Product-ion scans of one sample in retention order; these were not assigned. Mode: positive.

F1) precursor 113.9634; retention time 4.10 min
{90.9454, 21}
{113.9632, 100}

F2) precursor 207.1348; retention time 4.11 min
{80.9464, 7}
{82.0230, 2}
{85.0663, 4}
{95.0468, 5}
{115.9541, 4}
{125.0003, 5}
{131.0002, 5}
{147.0200, 3}
{149.0167, 4}
{149.1342, 5}
{167.0347, 7}
{168.0098, 6}
{180.0814, 5}
{182.0549, 4}
{189.0872, 5}
{191.0837, 7}
{191.1207, 4}
{195.0827, 7}
{207.1347, 100}

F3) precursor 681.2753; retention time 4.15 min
{106.0478, 7}
{138.0611, 6}
{149.8635, 6}
{154.0786, 8}
{172.0793, 7}
{184.0793, 6}
{185.0794, 6}
{191.0840, 6}
{212.0887, 6}
{225.1045, 8}
{239.1208, 12}
{241.1365, 7}
{262.8744, 6}
{263.1686, 6}
{275.0893, 6}
{280.1516, 6}
{284.1122, 7}
{285.1311, 10}
{286.1335, 15}
{299.1385, 100}
{300.1348, 11}
{301.1365, 8}
{309.1328, 7}
{336.8705, 8}
{374.9774, 6}
{389.9160, 7}
{406.1944, 6}
{425.0880, 11}
{427.1563, 6}
{429.1661, 32}
{430.1579, 16}
{445.1458, 6}
{527.1393, 6}
{539.4772, 6}
{623.9020, 6}
{657.8752, 7}

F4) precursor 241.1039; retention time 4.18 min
{83.0832, 18}
{113.9620, 11}
{127.0075, 12}
{135.0440, 14}
{139.0306, 17}
{140.9906, 8}
{143.9992, 12}
{154.0978, 14}
{155.0009, 10}
{156.1137, 13}
{157.9666, 12}
{161.0152, 11}
{163.1430, 7}
{165.0894, 11}
{172.0646, 14}
{175.9785, 9}
{185.1177, 13}
{185.9464, 9}
{195.1062, 11}
{200.9557, 11}
{201.0411, 17}
{212.1155, 8}
{213.1055, 14}
{219.0214, 22}
{224.0372, 13}
{236.9756, 8}
{237.0797, 12}
{241.1013, 100}

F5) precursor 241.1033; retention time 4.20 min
{82.0249, 11}
{115.9664, 12}
{123.0752, 11}
{138.9897, 6}
{141.9630, 10}
{155.9764, 14}
{159.9438, 10}
{171.9711, 14}
{172.9920, 15}
{176.9790, 5}
{179.0307, 17}
{192.9963, 16}
{195.1339, 6}
{201.0109, 8}
{203.9980, 11}
{209.0378, 9}
{210.0631, 11}
{214.1216, 13}
{217.9850, 16}
{223.1089, 9}
{223.1595, 8}
{237.0825, 9}
{241.1059, 100}

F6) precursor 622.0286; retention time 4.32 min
{180.9695, 2}
{212.9185, 3}
{226.9671, 2}
{243.9449, 6}
{245.9347, 5}
{248.9181, 3}
{267.9426, 3}
{269.9390, 2}
{270.9431, 2}
{274.9331, 5}
{276.9283, 2}
{292.0024, 2}
{329.9567, 3}
{341.1874, 2}
{343.2368, 2}
{352.9489, 3}
{373.9660, 3}
{391.9832, 2}
{393.9691, 4}
{403.0291, 3}
{413.9748, 4}
{417.9536, 2}
{424.2479, 2}
{424.9491, 2}
{458.9178, 2}
{475.9927, 4}
{477.9952, 6}
{478.7936, 2}
{484.5106, 3}
{540.0066, 11}
{558.0025, 5}
{559.0106, 2}
{582.6709, 2}
{601.1555, 2}
{609.4747, 2}
{622.0286, 100}

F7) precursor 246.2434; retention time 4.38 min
{78.9955, 8}
{95.0291, 11}
{106.0844, 8}
{120.0823, 7}
{121.0999, 6}
{124.0876, 10}
{128.9823, 8}
{134.8850, 7}
{149.0537, 4}
{158.0926, 8}
{161.9395, 12}
{168.9457, 6}
{184.2050, 6}
{185.1281, 7}
{186.0013, 7}
{189.1120, 5}
{197.0078, 6}
{204.0981, 11}
{224.0430, 5}
{227.1844, 6}
{228.2308, 3}
{229.1207, 6}
{238.0869, 8}
{246.2444, 100}

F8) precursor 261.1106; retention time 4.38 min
{118.9436, 10}
{124.9891, 13}
{133.8452, 19}
{145.0622, 28}
{174.8782, 12}
{176.9789, 7}
{192.9971, 14}
{194.9930, 14}
{202.0790, 14}
{218.1522, 9}
{235.0287, 20}
{245.0313, 15}
{261.1113, 100}

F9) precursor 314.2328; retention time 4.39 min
{85.0272, 28}
{94.0363, 2}
{135.1197, 5}
{144.0986, 3}
{153.1284, 2}
{158.1119, 2}
{164.9302, 2}
{171.1445, 2}
{184.1114, 2}
{186.1145, 2}
{197.1316, 2}
{205.1995, 2}
{211.0543, 2}
{213.1415, 2}
{215.0232, 3}
{218.0719, 2}
{227.1210, 3}
{228.1283, 3}
{230.0377, 2}
{230.1357, 3}
{238.1094, 2}
{240.1245, 2}
{250.0046, 2}
{254.9317, 2}
{255.0462, 2}
{255.1102, 5}
{255.1567, 3}
{269.1265, 4}
{276.9339, 2}
{285.1372, 2}
{287.1325, 3}
{297.1207, 2}
{299.1263, 2}
{308.8554, 2}
{312.2040, 3}
{314.2345, 100}

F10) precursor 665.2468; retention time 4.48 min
{187.0856, 18}
{188.0709, 23}
{203.0846, 10}
{226.0741, 15}
{232.0912, 10}
{233.0913, 32}
{269.0923, 20}
{272.9257, 10}
{291.0956, 12}
{299.0533, 10}
{300.1203, 12}
{315.0837, 15}
{315.1340, 73}
{316.1325, 24}
{317.1516, 11}
{324.1166, 10}
{325.9924, 11}
{333.1073, 100}
{334.1138, 21}
{397.2365, 11}
{411.2153, 11}
{443.1575, 13}
{461.1548, 14}
{469.2461, 11}
{528.2006, 11}
{529.2059, 11}
{530.2092, 18}
{548.2158, 11}
{583.2399, 11}
{586.3160, 11}
{587.2072, 15}
{603.4614, 10}
{605.2219, 11}
{629.2291, 13}
{631.2416, 17}
{646.7086, 13}

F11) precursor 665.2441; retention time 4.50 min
{138.0576, 18}
{148.0764, 18}
{172.0788, 17}
{191.0894, 15}
{233.0903, 55}
{243.1150, 19}
{243.1407, 14}
{245.9169, 22}
{251.1013, 15}
{269.1165, 16}
{291.0965, 15}
{307.0620, 20}
{310.9725, 14}
{315.1385, 100}
{316.0969, 25}
{316.1382, 23}
{333.1057, 99}
{334.1114, 45}
{335.1105, 23}
{336.9947, 16}
{369.1139, 15}
{389.1254, 16}
{394.0194, 19}
{396.9517, 17}
{429.1699, 22}
{433.4607, 17}
{461.1610, 24}
{464.2723, 23}
{469.0430, 21}
{519.1549, 15}
{530.1936, 17}
{532.9161, 15}
{542.1476, 15}
{558.6592, 15}
{618.6485, 25}
{650.2256, 17}

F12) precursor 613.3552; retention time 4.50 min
{80.9465, 8}
{104.1063, 15}
{164.0779, 7}
{179.1017, 8}
{180.1018, 100}
{181.1038, 20}
{184.0706, 8}
{204.9438, 9}
{216.1012, 10}
{254.0783, 8}
{263.0919, 11}
{277.9727, 8}
{299.1476, 8}
{314.1428, 8}
{319.0418, 13}
{332.9773, 8}
{355.0410, 7}
{355.0724, 11}
{356.8875, 7}
{358.9999, 9}
{370.1877, 8}
{372.1794, 9}
{378.1022, 7}
{403.3296, 8}
{437.0724, 7}
{447.1201, 9}
{464.1693, 7}
{484.9199, 10}
{491.2166, 7}
{519.1564, 12}
{539.2255, 7}
{540.9157, 11}
{546.9830, 12}
{577.1021, 10}
{582.2484, 21}
{583.2711, 9}

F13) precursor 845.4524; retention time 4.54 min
{110.0739, 10}
{129.1000, 25}
{153.1045, 16}
{175.0057, 10}
{186.9388, 9}
{196.9777, 10}
{199.1147, 12}
{203.1136, 12}
{211.1408, 12}
{217.1458, 14}
{226.0719, 10}
{233.1683, 9}
{237.9421, 10}
{243.1300, 10}
{281.1169, 19}
{298.1205, 14}
{311.0994, 10}
{314.1743, 10}
{315.1718, 19}
{392.0315, 10}
{423.0615, 10}
{425.0182, 11}
{444.2754, 13}
{491.2702, 15}
{543.9651, 26}
{592.2770, 10}
{596.8364, 10}
{657.9990, 13}
{678.1717, 14}
{701.1757, 10}
{711.7056, 15}
{744.9739, 10}
{748.4735, 11}
{807.9990, 100}
{827.6642, 12}
{842.8430, 18}

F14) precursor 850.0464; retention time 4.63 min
{101.1057, 6}
{169.0993, 5}
{200.9675, 6}
{213.0903, 6}
{227.0988, 7}
{236.9241, 6}
{237.9625, 6}
{245.9363, 9}
{251.1223, 8}
{260.8951, 5}
{354.9918, 6}
{371.0296, 7}
{391.6740, 6}
{403.0699, 5}
{409.0044, 6}
{452.9296, 5}
{456.2013, 7}
{461.2351, 6}
{472.9565, 7}
{485.0623, 6}
{502.0777, 6}
{506.2899, 6}
{530.9016, 6}
{534.8338, 5}
{544.8347, 13}
{561.1683, 8}
{563.9748, 6}
{628.1522, 5}
{655.9895, 8}
{675.9796, 7}
{676.2222, 5}
{682.8002, 6}
{808.0013, 100}
{809.0029, 10}
{837.1035, 7}
{850.0515, 19}

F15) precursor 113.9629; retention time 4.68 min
{100.9422, 7}
{113.9641, 100}

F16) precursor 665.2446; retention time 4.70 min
{102.0520, 15}
{130.1082, 15}
{135.1173, 16}
{138.9036, 20}
{147.0836, 18}
{165.0554, 23}
{173.0804, 15}
{175.1469, 36}
{184.0717, 17}
{193.0784, 23}
{205.0999, 15}
{211.1382, 19}
{231.1134, 21}
{233.8659, 15}
{237.1038, 17}
{244.0329, 15}
{271.1110, 16}
{284.8765, 16}
{315.1346, 100}
{331.0993, 17}
{333.1057, 66}
{398.8970, 15}
{426.1311, 15}
{449.1422, 19}
{512.1926, 16}
{519.2742, 16}
{528.3162, 27}
{539.3177, 16}
{566.1663, 18}
{605.2190, 16}
{611.2224, 17}
{629.2410, 16}
{633.2554, 18}
{648.2617, 16}
{649.2797, 15}
{651.2230, 21}

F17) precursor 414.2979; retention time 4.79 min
{109.1041, 17}
{119.0870, 29}
{121.0989, 6}
{142.1532, 13}
{155.0631, 15}
{158.0805, 11}
{159.1199, 10}
{165.0682, 10}
{169.1031, 16}
{174.9137, 10}
{175.1419, 21}
{185.0728, 12}
{187.1201, 12}
{197.1320, 11}
{218.0738, 14}
{222.9350, 13}
{226.1792, 20}
{240.1628, 14}
{241.2047, 18}
{245.9054, 12}
{255.1754, 10}
{266.1763, 11}
{293.1551, 16}
{308.1710, 9}
{308.2196, 10}
{321.2585, 21}
{326.8790, 12}
{339.2729, 21}
{345.1334, 9}
{376.9500, 7}
{377.1166, 5}
{378.0505, 5}
{412.1138, 17}
{412.2318, 13}
{414.3004, 100}

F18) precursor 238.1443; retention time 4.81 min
{94.0668, 9}
{137.0930, 6}
{140.9547, 6}
{156.0661, 6}
{178.1240, 99}
{179.1196, 13}
{194.0893, 8}
{209.0302, 5}
{219.9022, 14}
{238.1448, 100}

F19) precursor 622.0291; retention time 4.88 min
{76.0403, 6}
{103.9872, 2}
{135.1176, 2}
{145.0207, 2}
{158.0788, 4}
{161.1375, 3}
{169.0994, 2}
{173.1303, 4}
{175.1133, 2}
{206.9685, 3}
{210.9199, 3}
{225.9282, 3}
{226.9106, 2}
{227.1790, 2}
{257.1914, 3}
{267.9427, 4}
{269.9348, 3}
{274.9274, 3}
{287.9505, 4}
{289.9400, 6}
{304.1870, 4}
{311.9409, 2}
{321.2582, 4}
{333.9461, 2}
{339.2678, 5}
{340.2727, 3}
{351.9552, 4}
{413.9813, 3}
{414.3047, 18}
{415.3074, 5}
{415.9604, 3}
{432.3122, 12}
{450.3187, 8}
{540.0018, 8}
{558.0220, 4}
{622.0306, 100}

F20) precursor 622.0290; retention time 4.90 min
{158.0814, 3}
{161.1298, 2}
{225.1682, 2}
{227.9255, 9}
{229.9225, 3}
{243.2095, 3}
{245.9387, 4}
{246.9215, 3}
{267.9355, 2}
{269.9362, 2}
{274.9311, 3}
{287.9449, 5}
{289.9413, 3}
{290.9282, 2}
{292.9174, 2}
{306.2094, 2}
{331.9470, 2}
{339.2308, 2}
{339.2721, 7}
{349.9604, 2}
{351.9612, 3}
{352.9457, 2}
{373.9667, 2}
{393.9751, 4}
{414.3027, 18}
{415.2983, 3}
{432.3111, 5}
{450.2792, 2}
{450.3227, 8}
{457.9880, 2}
{475.9949, 3}
{478.0011, 4}
{539.9995, 7}
{558.0123, 3}
{608.3440, 2}
{622.0289, 100}

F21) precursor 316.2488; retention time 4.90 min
{85.0275, 28}
{95.0839, 5}
{123.1149, 6}
{125.0929, 6}
{135.1150, 4}
{155.1418, 6}
{167.0683, 6}
{257.1753, 17}
{272.8372, 7}
{281.8976, 7}
{287.0888, 4}
{287.1364, 5}
{295.1292, 6}
{297.1203, 5}
{301.1098, 5}
{308.1624, 5}
{316.2524, 100}

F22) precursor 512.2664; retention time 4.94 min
{76.0393, 31}
{85.0627, 27}
{91.0559, 15}
{107.0785, 14}
{109.1021, 13}
{147.1177, 22}
{153.1298, 14}
{157.0994, 33}
{158.0840, 17}
{164.0730, 11}
{173.1313, 11}
{175.1379, 12}
{182.9845, 11}
{213.1659, 14}
{214.1727, 12}
{224.1292, 10}
{225.1671, 18}
{227.1755, 28}
{238.1395, 16}
{243.1581, 14}
{254.9871, 12}
{266.1968, 14}
{267.2072, 16}
{318.0765, 40}
{321.2607, 28}
{336.9584, 12}
{339.2699, 65}
{341.2523, 11}
{373.0482, 17}
{414.3014, 30}
{415.3080, 18}
{416.3107, 11}
{438.2339, 13}
{509.0063, 11}
{510.3179, 11}
{512.2726, 100}

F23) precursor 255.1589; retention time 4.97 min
{83.0220, 3}
{95.0164, 8}
{95.0883, 7}
{104.1091, 6}
{123.0773, 5}
{135.0799, 4}
{137.0890, 5}
{138.0664, 5}
{139.0736, 25}
{149.1337, 5}
{151.1434, 8}
{152.9709, 7}
{153.0928, 7}
{167.1500, 9}
{179.1077, 4}
{181.9685, 8}
{195.0835, 4}
{195.1388, 100}
{195.9544, 9}
{196.1406, 8}
{199.0988, 14}
{207.9872, 5}
{209.0310, 5}
{209.1912, 5}
{213.0058, 4}
{218.1587, 7}
{231.9274, 8}
{238.1557, 5}
{238.2255, 6}
{243.9699, 9}
{255.1623, 78}

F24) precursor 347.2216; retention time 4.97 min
{98.9750, 6}
{116.0580, 7}
{131.0026, 12}
{135.1153, 6}
{144.0912, 6}
{149.1021, 10}
{153.1281, 5}
{160.1244, 6}
{162.0692, 6}
{163.1098, 10}
{165.0658, 6}
{165.0917, 43}
{166.0956, 15}
{175.0728, 12}
{177.0946, 9}
{177.1320, 12}
{189.0919, 21}
{199.1154, 7}
{203.0682, 6}
{203.1045, 11}
{204.1155, 9}
{204.1474, 7}
{205.1226, 5}
{207.0844, 8}
{214.1298, 6}
{220.1754, 8}
{275.1777, 5}
{288.0118, 8}
{293.2020, 7}
{301.2150, 6}
{306.7163, 6}
{311.1990, 7}
{329.2115, 62}
{330.1297, 6}
{340.4032, 6}
{347.2232, 100}

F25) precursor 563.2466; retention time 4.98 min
{152.0722, 10}
{153.0772, 6}
{177.1320, 11}
{190.7903, 6}
{219.0620, 9}
{222.1232, 7}
{222.8263, 13}
{227.9019, 12}
{250.9125, 12}
{252.0965, 7}
{274.1196, 11}
{304.1017, 14}
{329.1498, 12}
{329.2133, 16}
{369.1951, 6}
{385.2229, 10}
{387.2139, 100}
{387.2924, 7}
{388.1818, 7}
{388.2137, 41}
{392.2840, 10}
{409.0746, 10}
{410.3856, 5}
{425.1934, 6}
{441.0820, 9}
{462.9699, 13}
{505.1895, 8}
{507.0461, 8}
{518.9911, 17}
{523.9650, 11}
{526.0089, 6}
{533.5361, 12}
{539.4882, 8}
{542.2675, 8}
{547.0134, 9}
{563.2526, 74}

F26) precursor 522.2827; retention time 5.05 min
{95.0073, 13}
{140.0699, 10}
{141.0198, 12}
{142.9427, 14}
{148.0026, 61}
{150.0094, 10}
{172.0789, 12}
{224.0722, 10}
{225.0574, 10}
{263.0942, 9}
{274.0623, 9}
{313.2180, 12}
{329.1794, 10}
{345.2293, 26}
{347.1852, 11}
{361.2035, 13}
{379.2646, 11}
{398.2845, 9}
{439.1961, 10}
{441.7024, 13}
{468.2593, 12}
{486.1904, 11}
{486.2647, 84}
{487.2658, 27}
{489.4837, 14}
{498.4950, 13}
{498.9875, 11}
{501.0230, 13}
{502.2486, 14}
{504.2607, 27}
{505.1824, 13}
{507.5067, 34}
{519.3262, 10}
{519.6783, 11}
{520.2292, 15}
{522.2834, 100}

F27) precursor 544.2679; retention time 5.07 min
{80.9475, 6}
{182.9748, 6}
{230.9386, 6}
{247.9032, 6}
{256.0057, 5}
{281.1588, 7}
{321.9326, 7}
{327.1010, 6}
{328.9804, 5}
{395.4709, 7}
{395.9818, 7}
{401.1343, 8}
{410.0977, 5}
{413.9242, 5}
{420.0612, 8}
{428.1725, 5}
{429.0198, 6}
{430.7017, 5}
{432.4830, 6}
{434.0954, 6}
{436.5358, 6}
{466.3112, 5}
{480.4819, 5}
{484.1205, 5}
{490.0111, 6}
{498.4917, 31}
{500.2378, 6}
{507.4991, 13}
{508.9892, 5}
{516.4940, 7}
{525.5024, 5}
{526.2594, 25}
{526.6840, 5}
{528.4620, 5}
{538.4938, 6}
{544.2701, 100}

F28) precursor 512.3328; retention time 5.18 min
{82.0749, 2}
{85.9298, 2}
{86.0949, 6}
{104.1063, 34}
{105.1075, 2}
{111.0800, 2}
{120.0801, 3}
{124.9989, 12}
{128.0616, 3}
{137.1296, 2}
{166.0585, 2}
{167.9305, 2}
{184.0490, 2}
{184.0735, 66}
{184.9754, 2}
{185.0762, 7}
{200.8555, 2}
{206.9701, 2}
{247.8388, 2}
{256.8595, 2}
{258.1043, 2}
{291.1124, 2}
{291.1976, 4}
{315.0852, 3}
{332.2285, 3}
{390.7621, 2}
{414.2618, 3}
{428.8790, 3}
{441.0457, 2}
{441.9285, 2}
{460.2036, 2}
{494.3194, 6}
{495.3260, 4}
{502.2775, 2}
{510.2593, 3}
{512.3364, 100}

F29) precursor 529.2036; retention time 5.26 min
{136.0072, 7}
{147.1191, 6}
{170.0659, 8}
{175.1400, 7}
{184.0763, 11}
{224.8687, 12}
{227.1384, 8}
{244.9544, 8}
{245.0818, 8}
{247.2402, 9}
{249.0044, 10}
{250.0787, 8}
{254.1183, 9}
{266.1087, 10}
{299.8424, 6}
{301.2231, 7}
{309.1913, 8}
{319.1201, 11}
{334.9995, 6}
{339.0132, 9}
{353.1699, 34}
{354.1771, 26}
{362.2010, 9}
{371.1861, 7}
{378.1898, 7}
{382.1468, 8}
{404.0959, 7}
{416.1086, 11}
{438.6745, 12}
{445.7944, 7}
{464.9915, 11}
{473.0162, 7}
{498.4789, 12}
{502.0621, 8}
{504.9718, 9}
{529.2060, 100}

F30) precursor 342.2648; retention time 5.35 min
{82.0793, 2}
{85.0277, 36}
{86.0288, 2}
{95.0810, 2}
{121.0976, 2}
{125.0975, 2}
{145.0489, 2}
{163.0356, 2}
{181.1585, 2}
{182.1623, 3}
{190.9901, 2}
{195.1173, 2}
{203.0495, 2}
{223.0993, 3}
{237.0270, 4}
{240.2278, 5}
{241.2460, 3}
{250.1111, 3}
{267.1041, 3}
{268.8373, 2}
{281.1747, 2}
{283.1868, 7}
{284.1981, 2}
{295.1562, 3}
{297.8206, 1}
{311.9408, 1}
{320.1510, 2}
{331.2072, 3}
{342.2662, 100}

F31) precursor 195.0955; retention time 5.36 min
{106.0625, 57}
{113.9616, 61}
{117.9508, 69}
{123.0792, 26}
{133.9645, 67}
{135.0450, 85}
{152.9314, 54}
{152.9566, 100}
{161.1483, 21}
{188.0027, 71}

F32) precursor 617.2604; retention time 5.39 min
{102.0634, 44}
{104.0697, 30}
{111.0400, 32}
{167.0154, 29}
{183.9530, 29}
{199.1291, 52}
{209.9810, 48}
{227.9304, 31}
{229.9147, 56}
{232.9256, 29}
{245.9382, 46}
{249.9294, 28}
{266.9218, 28}
{284.1262, 34}
{289.9420, 52}
{297.1214, 52}
{329.9524, 52}
{363.2018, 39}
{390.1800, 39}
{393.9733, 35}
{395.0695, 29}
{413.9696, 61}
{455.9767, 30}
{475.9903, 54}
{477.9817, 45}
{478.5685, 28}
{491.2990, 30}
{540.0031, 61}
{540.5972, 42}
{558.0112, 64}
{558.3183, 37}
{574.0325, 37}
{581.2458, 34}
{592.2396, 30}
{593.2399, 59}
{617.2671, 100}

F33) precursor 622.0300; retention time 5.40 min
{164.9592, 4}
{166.9547, 2}
{167.0719, 2}
{180.0590, 2}
{222.1159, 3}
{225.9282, 5}
{227.9285, 7}
{232.9220, 2}
{242.8174, 2}
{243.9439, 4}
{245.9374, 9}
{254.9189, 3}
{267.9382, 3}
{269.9333, 5}
{285.9518, 2}
{287.9593, 2}
{288.9328, 2}
{289.9461, 6}
{291.9367, 3}
{293.2879, 2}
{314.1236, 2}
{329.9615, 4}
{331.9484, 2}
{373.2804, 2}
{385.2922, 2}
{393.9775, 3}
{395.9639, 3}
{413.9809, 3}
{444.3773, 3}
{455.9857, 3}
{477.9852, 5}
{519.9803, 3}
{540.0007, 11}
{558.0092, 6}
{620.4012, 5}
{622.0305, 100}

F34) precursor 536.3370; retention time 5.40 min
{82.9421, 5}
{104.1036, 7}
{124.9988, 6}
{135.0854, 13}
{149.0927, 8}
{155.0131, 10}
{179.0162, 8}
{184.0735, 100}
{215.1731, 8}
{234.8838, 6}
{237.0029, 9}
{244.9464, 6}
{255.2121, 7}
{268.8682, 6}
{285.1444, 8}
{310.2102, 8}
{339.2645, 6}
{348.0480, 7}
{360.0690, 10}
{399.2294, 7}
{430.2543, 7}
{438.2950, 18}
{439.3033, 10}
{440.2961, 9}
{467.9511, 5}
{474.0675, 6}
{483.2432, 9}
{489.5141, 10}
{500.3231, 7}
{515.2035, 7}
{517.2569, 5}
{518.3269, 29}
{519.3223, 22}
{520.3350, 6}
{522.2747, 6}
{527.5082, 9}

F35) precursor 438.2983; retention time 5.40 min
{96.9264, 7}
{137.0548, 8}
{198.8663, 5}
{198.9570, 6}
{199.9411, 9}
{209.0343, 6}
{219.0811, 9}
{226.1517, 10}
{227.1134, 9}
{271.0318, 4}
{287.1032, 4}
{298.9188, 11}
{321.9923, 10}
{330.8926, 10}
{333.0949, 7}
{336.8505, 10}
{344.1005, 6}
{360.1354, 4}
{361.0897, 6}
{366.9037, 5}
{376.1759, 10}
{422.0653, 7}
{436.3515, 4}
{436.7859, 11}
{438.3021, 100}

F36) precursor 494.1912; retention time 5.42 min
{82.9443, 16}
{103.0251, 19}
{120.0811, 14}
{151.0364, 15}
{152.0562, 14}
{161.1311, 13}
{164.8935, 13}
{177.0472, 13}
{184.0773, 17}
{201.1613, 19}
{227.0625, 17}
{227.1557, 13}
{265.1333, 15}
{292.1403, 15}
{305.1876, 16}
{317.0026, 18}
{330.1133, 16}
{332.1729, 15}
{340.8174, 17}
{345.1544, 14}
{347.9021, 20}
{370.1611, 15}
{374.1530, 17}
{398.1381, 15}
{407.9756, 14}
{412.2795, 17}
{423.1133, 18}
{451.0000, 13}
{456.1907, 20}
{459.0283, 13}
{460.1815, 16}
{461.2882, 13}
{476.1881, 25}
{477.1863, 14}
{478.3242, 15}
{494.1947, 100}

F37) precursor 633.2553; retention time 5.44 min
{177.0668, 2}
{190.0817, 2}
{197.0676, 3}
{205.0967, 2}
{206.1029, 2}
{211.1213, 3}
{213.1046, 4}
{222.0838, 3}
{224.1089, 2}
{225.0983, 5}
{227.1140, 2}
{238.0787, 2}
{239.1159, 4}
{240.0873, 2}
{240.1223, 3}
{255.1119, 7}
{256.1188, 5}
{271.1092, 4}
{271.1431, 8}
{272.1456, 2}
{282.1086, 3}
{283.1159, 3}
{284.1161, 4}
{285.1205, 2}
{286.1295, 3}
{297.1261, 2}
{299.1389, 49}
{300.1440, 11}
{301.1201, 4}
{327.1325, 5}
{427.1413, 4}
{428.1559, 3}
{429.1615, 9}
{455.2206, 3}
{457.3300, 3}
{633.2579, 100}

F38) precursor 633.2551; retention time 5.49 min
{163.0849, 9}
{164.0622, 4}
{166.0778, 6}
{183.1057, 5}
{187.0889, 7}
{198.1196, 6}
{203.0526, 5}
{205.0932, 14}
{212.0981, 4}
{217.1033, 6}
{227.1154, 4}
{239.1133, 5}
{240.1263, 14}
{251.1320, 4}
{254.1345, 9}
{255.1118, 12}
{258.1278, 6}
{271.1076, 4}
{271.1404, 6}
{279.1150, 6}
{284.1140, 5}
{299.0112, 5}
{299.1051, 7}
{299.1379, 51}
{300.1378, 16}
{301.1213, 6}
{315.1324, 6}
{326.1360, 6}
{341.1321, 5}
{347.0959, 6}
{379.2067, 5}
{411.1570, 6}
{427.1456, 9}
{429.1580, 9}
{449.0407, 5}
{633.2576, 100}

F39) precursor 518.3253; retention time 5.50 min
{104.1081, 21}
{105.1188, 10}
{125.0009, 16}
{136.0887, 10}
{176.1520, 8}
{179.9955, 12}
{184.0707, 56}
{214.1753, 9}
{227.1745, 9}
{230.1561, 9}
{236.9802, 10}
{258.1015, 9}
{260.9658, 9}
{279.1016, 8}
{290.8907, 8}
{318.2555, 9}
{333.0128, 9}
{352.2615, 9}
{374.1912, 7}
{377.0757, 9}
{395.2256, 9}
{396.0394, 10}
{413.2274, 13}
{414.2458, 10}
{431.1587, 9}
{433.9282, 11}
{435.2630, 8}
{449.2658, 8}
{451.4975, 12}
{472.3263, 7}
{498.4935, 10}
{508.0055, 13}
{513.0760, 8}
{513.2684, 7}
{515.1951, 7}
{518.3267, 100}

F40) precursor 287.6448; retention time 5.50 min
{129.0479, 47}
{140.9854, 43}
{162.9478, 68}
{166.0989, 50}
{167.0473, 67}
{169.0504, 37}
{180.8934, 40}
{180.9559, 40}
{184.0748, 85}
{193.0359, 51}
{198.9643, 37}
{215.0492, 22}
{222.0170, 43}
{225.0379, 18}
{227.9735, 18}
{228.9731, 71}
{245.0814, 42}
{245.9630, 43}
{247.1032, 53}
{260.9169, 67}
{270.1344, 100}
{271.2365, 46}
{279.1348, 54}
{281.1059, 37}

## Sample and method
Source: Homo sapiens
Mass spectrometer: maXis 4G
Preparation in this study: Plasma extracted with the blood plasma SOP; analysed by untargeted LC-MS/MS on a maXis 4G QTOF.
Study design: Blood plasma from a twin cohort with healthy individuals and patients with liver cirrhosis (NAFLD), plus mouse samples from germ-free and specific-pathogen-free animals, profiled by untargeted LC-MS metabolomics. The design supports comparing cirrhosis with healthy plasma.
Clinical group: liver cirrhosis
Material: blood plasma
Study: Nobel twin study blood plasma
Keywords: blood, serum, twins, NAFLD, Cirrhosis
